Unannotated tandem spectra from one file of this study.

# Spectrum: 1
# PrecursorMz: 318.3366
Mass	Intensity
86.0970	100
123.0744	7
195.0659	11
217.9649	5
275.9722	4
300.1578	3
304.1898	3

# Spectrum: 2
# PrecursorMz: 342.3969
Mass	Intensity
85.0648	4
117.0339	4
183.1495	12
222.9698	2
247.9763	7
252.0875	77
264.0892	100
308.0280	4
312.1569	5
337.0948	37

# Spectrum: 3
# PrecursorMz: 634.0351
Mass	Intensity
264.1072	12
577.1333	100
624.0095	19

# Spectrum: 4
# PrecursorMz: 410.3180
Mass	Intensity
183.1495	12
242.0464	7
247.9763	7
264.0892	100
294.1319	35
310.0907	86
381.2106	2
386.1256	4

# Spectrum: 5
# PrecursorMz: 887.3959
Mass	Intensity
205.0974	5
309.1805	12
318.1818	100
374.2276	3
570.0441	5

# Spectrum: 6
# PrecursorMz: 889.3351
Mass	Intensity
760.2825	100

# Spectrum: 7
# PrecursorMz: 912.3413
Mass	Intensity
205.0974	5
318.1818	100
364.2224	3
374.2276	3
570.0441	5
912.3410	4

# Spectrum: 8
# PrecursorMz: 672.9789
Mass	Intensity
509.0026	19
527.9314	100
544.9349	21
546.9481	8
569.0236	3

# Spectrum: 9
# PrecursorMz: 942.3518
Mass	Intensity
342.2380	100
364.2224	6
570.0441	10
912.3410	8

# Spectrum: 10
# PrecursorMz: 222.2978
Mass	Intensity
87.0446	7
118.0406	3
216.0999	100
220.1253	5

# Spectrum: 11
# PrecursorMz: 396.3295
Mass	Intensity
87.0446	3
97.0293	3
136.0645	32
154.0873	57
162.0795	34
204.0898	8
206.0814	8
222.1037	100
222.2284	5
262.1086	15

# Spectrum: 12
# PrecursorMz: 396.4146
Mass	Intensity
69.0339	2
87.0446	3
97.0293	3
136.0645	32
162.0795	34
204.0898	8
206.0814	8
222.1037	100
222.1758	1
222.2284	5

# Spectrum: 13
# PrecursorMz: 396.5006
Mass	Intensity
69.0339	2
87.0446	3
97.0293	3
136.0645	32
162.0795	34
204.0898	8
206.0814	8
222.1037	100
222.1758	1
222.2284	5

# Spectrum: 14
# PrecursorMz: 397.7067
Mass	Intensity
69.0339	2
87.0446	3
97.0293	3
136.0645	32
162.0795	34
204.0898	8
206.0814	8
222.1037	100
222.2284	5
396.1563	51

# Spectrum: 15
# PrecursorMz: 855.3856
Mass	Intensity
489.0817	48
671.2380	100

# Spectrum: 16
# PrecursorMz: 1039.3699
Mass	Intensity
594.2140	100

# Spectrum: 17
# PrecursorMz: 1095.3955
Mass	Intensity
534.1945	100
591.2135	7
1039.3748	2

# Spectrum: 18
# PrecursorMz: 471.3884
Mass	Intensity
111.0445	20
154.0873	100
206.0814	15
211.0615	16
262.1086	27
324.1469	60
357.1303	29
414.1540	15
436.1644	15
453.1884	44

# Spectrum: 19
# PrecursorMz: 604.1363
Mass	Intensity
118.0864	30
332.0211	27
420.0379	28
466.0804	30
492.0604	23
561.1311	100
600.2499	47

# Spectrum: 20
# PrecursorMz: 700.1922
Mass	Intensity
489.0817	48
671.2380	100
683.0919	22

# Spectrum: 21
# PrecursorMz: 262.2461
Mass	Intensity
79.0539	36
146.0819	6
202.0861	85
256.1221	4
258.1112	100
258.1440	7

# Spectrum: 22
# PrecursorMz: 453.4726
Mass	Intensity
109.0289	18
167.0348	10
182.0453	7
211.0615	19
228.0887	69
280.1203	100
322.1060	13
357.1303	34
359.1157	9
426.1725	3

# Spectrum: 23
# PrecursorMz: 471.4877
Mass	Intensity
111.0445	20
154.0873	100
206.0814	15
211.0615	16
228.0887	58
262.1086	27
324.1469	60
357.1303	29
414.1540	15
453.1884	44

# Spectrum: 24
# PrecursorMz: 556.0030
Mass	Intensity
298.9660	3
332.9684	35
361.9716	100
447.0234	7
476.0179	2

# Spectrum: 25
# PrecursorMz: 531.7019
Mass	Intensity
95.0491	39
301.1152	66
327.1328	33
330.1332	68
333.1387	47
343.1129	35
345.0330	54
347.0467	27
362.1315	44
414.1540	100

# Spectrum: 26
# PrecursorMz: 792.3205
Mass	Intensity
377.0558	11
394.0823	2
466.0804	1
561.1311	5
604.1369	12
671.2380	2
709.2703	2
718.3177	19
749.3075	1
792.3197	100

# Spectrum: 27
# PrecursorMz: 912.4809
Mass	Intensity
213.1599	29
344.2542	100
534.1945	17

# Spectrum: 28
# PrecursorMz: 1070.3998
Mass	Intensity
534.1945	100
543.1944	10
559.1888	69

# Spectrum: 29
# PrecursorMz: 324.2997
Mass	Intensity
180.0682	100
294.1062	60
300.1562	4
314.1034	27
319.1108	7
320.0600	2
320.1389	19
322.1370	28

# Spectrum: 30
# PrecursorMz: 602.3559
Mass	Intensity
480.9654	12
565.2612	100
571.2631	23
581.3305	28
584.2520	16
596.2110	66
600.1401	58
602.3550	28
